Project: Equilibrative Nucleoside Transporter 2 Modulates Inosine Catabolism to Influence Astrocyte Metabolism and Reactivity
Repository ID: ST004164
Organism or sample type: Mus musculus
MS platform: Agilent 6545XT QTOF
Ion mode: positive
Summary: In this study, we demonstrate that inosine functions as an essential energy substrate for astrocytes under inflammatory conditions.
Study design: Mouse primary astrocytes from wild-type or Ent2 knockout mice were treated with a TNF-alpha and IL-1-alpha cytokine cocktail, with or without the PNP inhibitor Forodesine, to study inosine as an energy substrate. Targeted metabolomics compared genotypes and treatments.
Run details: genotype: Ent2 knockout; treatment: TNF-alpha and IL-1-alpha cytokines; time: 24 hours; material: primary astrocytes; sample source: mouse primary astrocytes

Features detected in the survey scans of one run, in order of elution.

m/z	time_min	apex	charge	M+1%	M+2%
203.223	7.07	7.5e2	-	-	-
143.117	7.09	3.5e2	-	-	-
391.284	7.09	2.9e2	-	-	-
165.054	7.10	3.1e2	-	-	-
124.086	7.10	2.8e2	-	-	-
158.118	7.10	4.4e2	-	-	-
421.328	7.10	3.6e2	-	-	-
137.097	7.10	3.4e2	-	-	-
375.097	7.10	2.9e2	-	-	-
139.094	7.10	2.7e2	-	-	-
142.142	7.11	2.9e2	-	-	-
156.147	7.11	2.7e2	-	-	-
239.114	7.13	5.2e2	-	-	-
109.065	7.13	4.2e2	-	-	-
359.123	7.13	3.1e2	-	-	-
427.377	7.14	3.2e2	-	-	-
124.076	7.15	4.3e2	-	-	-
180.998	7.16	3.3e2	-	-	-
99.099	7.17	3.7e2	-	-	-
95.060	7.18	3.7e2	-	-	-
113.115	7.19	3.1e2	-	-	-
281.048	7.19	2.4e2	-	-	-
790.065	7.20	2.8e2	-	-	-
115.076	7.20	3.2e2	-	-	-
429.239	7.20	2.9e2	-	-	-
99.044	7.21	4.6e2	-	-	-
726.507	7.22	4.9e2	-	-	-
125.071	7.22	3.4e2	-	-	-
218.186	7.22	3.2e2	-	-	-
94.065	7.22	2.9e2	-	-	-
108.081	7.22	2.8e2	-	-	-
170.117	7.22	2.6e2	-	-	-
726.364	7.23	4.6e2	-	-	-
726.651	7.23	4.2e2	-	-	-
847.422	7.23	3.5e2	-	-	-
726.796	7.24	4.1e2	-	-	-
124.076	7.24	3.9e2	-	-	-
251.982	7.24	3.7e2	-	-	-
108.044	7.25	2.7e2	-	-	-
157.169	7.25	2.7e2	-	-	-
156.138	7.27	3.4e2	-	-	-
101.060	7.28	4.1e2	-	-	-
109.065	7.29	4.5e2	-	-	-
304.899	7.30	3.2e2	-	-	-
153.138	7.32	4.3e2	-	-	-
142.142	7.33	2.7e2	-	-	-
138.066	7.34	6.1e2	-	-	-
127.075	7.34	4.5e2	-	-	-
250.987	7.34	4.0e2	-	-	-
216.226	7.35	8.7e2	-	-	-
105.954	7.35	4.2e2	-	-	-
95.060	7.35	3.2e2	-	-	-
281.048	7.35	2.7e2	-	-	-
299.207	7.36	6.7e2	-	-	-
107.086	7.36	3.6e2	-	-	-
137.097	7.37	2.9e2	-	-	-
157.169	7.37	2.8e2	-	-	-
139.075	7.39	4.8e2	-	-	-
143.154	7.39	3.3e2	-	-	-
55.054	7.40	4.0e2	-	-	-
123.055	7.40	3.6e2	-	-	-
124.077	7.40	3.2e2	-	-	-
375.098	7.40	2.8e2	-	-	-
119.088	7.41	3.6e2	-	-	-
109.064	7.41	3.0e2	-	-	-
125.071	7.42	3.2e2	-	-	-
706.226	7.45	8.3e2	-	-	-
823.594	7.45	5.7e2	3	80	-
988.110	7.45	4.1e2	-	-	-
115.076	7.45	3.8e2	-	-	-
617.949	7.45	7.9e2	-	-	-
706.369	7.45	6.0e2	-	-	-
823.427	7.45	5.5e2	3	118	-
425.362	7.45	3.2e2	-	-	-
706.085	7.46	9.4e2	-	-	-
618.199	7.46	6.2e2	-	-	-
705.940	7.46	6.2e2	-	-	-
706.513	7.46	4.5e2	-	-	-
155.070	7.46	4.1e2	-	-	-
107.086	7.46	3.7e2	-	-	-
100.076	7.46	3.5e2	-	-	-
988.312	7.46	2.8e2	-	-	-
139.095	7.46	2.6e2	-	-	-
618.074	7.47	8.9e2	-	-	-
121.064	7.49	3.8e2	-	-	-
618.327	7.49	3.6e2	-	-	-
427.376	7.50	2.8e2	-	-	-
237.194	7.50	2.5e2	-	-	-
195.122	7.52	3.6e2	-	-	-
124.086	7.52	2.4e2	-	-	-
108.044	7.53	2.9e2	-	-	-
164.929	7.54	2.5e2	-	-	-
364.203	7.55	3.1e2	-	-	-
437.097	7.55	5.2e2	-	-	-
113.060	7.56	4.5e2	-	-	-
109.064	7.56	4.2e2	-	-	-
251.982	7.57	3.1e2	-	-	-
108.080	7.58	3.8e2	-	-	-
55.054	7.58	3.4e2	-	-	-
99.099	7.58	3.2e2	-	-	-
